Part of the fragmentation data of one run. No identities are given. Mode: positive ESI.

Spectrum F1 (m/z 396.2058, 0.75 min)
strong (>30%): 311.1605
medium (5-30%): 377.1923 360.1848 359.1816 342.1745 341.1711 312.1639 311.1863 233.1498 215.1393 213.1235 198.0762
weak (<5%): 359.2073 323.1605 309.1812 178.0864 136.0394 132.1020

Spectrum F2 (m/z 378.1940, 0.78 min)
strong (>30%): 342.1744 341.1710
medium (5-30%): 359.1815 293.1497 215.1393
weak (<5%): 378.1956 360.1852 343.1755 323.1606 311.1604 294.1534 245.1499 232.1180 231.1345 216.1234 196.0969 129.1023 110.0714

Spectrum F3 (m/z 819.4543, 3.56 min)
strong (>30%): 360.1922
medium (5-30%): 459.2606 406.2328 361.1955 263.1394
weak (<5%): 424.2451 325.1756 307.1656 279.1707 197.1288

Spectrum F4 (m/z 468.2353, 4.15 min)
strong (>30%): 309.1447 210.0762
medium (5-30%): 337.1395 310.1482 290.1388 211.0797 189.0759 166.0864 120.0808
weak (<5%): 265.1549 256.1544 244.0971 216.1021 194.0813 190.0793 182.1179 132.1020 116.0707

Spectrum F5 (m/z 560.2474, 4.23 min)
strong (>30%): 332.1132 272.1131
medium (5-30%): 383.1609 304.1182 286.1078 273.1163 229.1549 226.1077
weak (<5%): 514.2551 429.1651 355.1656 333.1164 305.1215 298.1284 270.1340 228.1235 142.0501 120.0808

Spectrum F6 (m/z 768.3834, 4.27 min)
strong (>30%): 441.1663 278.1025 229.1550 136.0758
medium (5-30%): 442.1691 250.1075 235.1441
weak (<5%): 768.3849 540.2337 413.1702 360.1916 328.2233 279.1056 263.1394 230.1582 137.0794 120.0808

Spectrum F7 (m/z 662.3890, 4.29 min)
strong (>30%): 662.3878
medium (5-30%): 548.3557 515.3192 253.1660
weak (<5%): 549.3588 516.3226 497.3090 418.2444 401.2875 341.2070 309.1452 305.1609 263.1392 229.1550 228.1236 200.1283 175.1187 120.0808

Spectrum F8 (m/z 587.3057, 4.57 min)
strong (>30%): 229.1549 212.0919
medium (5-30%): 359.1603 357.1660 325.1761 260.0920 232.0970 230.1584 228.1233 200.1282 184.0970
weak (<5%): 456.2134 341.1503 231.1707 213.0952 183.1491 118.0863 102.0549

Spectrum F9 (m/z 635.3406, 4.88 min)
strong (>30%): 573.3403
medium (5-30%): 635.3408 574.3435 555.3298 547.3246 545.3448 426.2716 408.2609 206.1543
weak (<5%): 556.3340 546.3480 538.3035 435.2724 427.2749 390.2503 373.2246 347.2088 253.1664

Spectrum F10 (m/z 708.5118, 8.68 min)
strong (>30%): 607.3915 551.3287 495.2661
medium (5-30%): 664.4576 663.4541 608.3950 552.3322 496.2697
weak (<5%): 439.2034

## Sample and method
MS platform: Q Exactive
Sample: method: C18 reverse phase, positive mode, Q Exactive; extract: methanol-water (1:1); run type: medium control
Study: Populus trees 153 microbial isolates
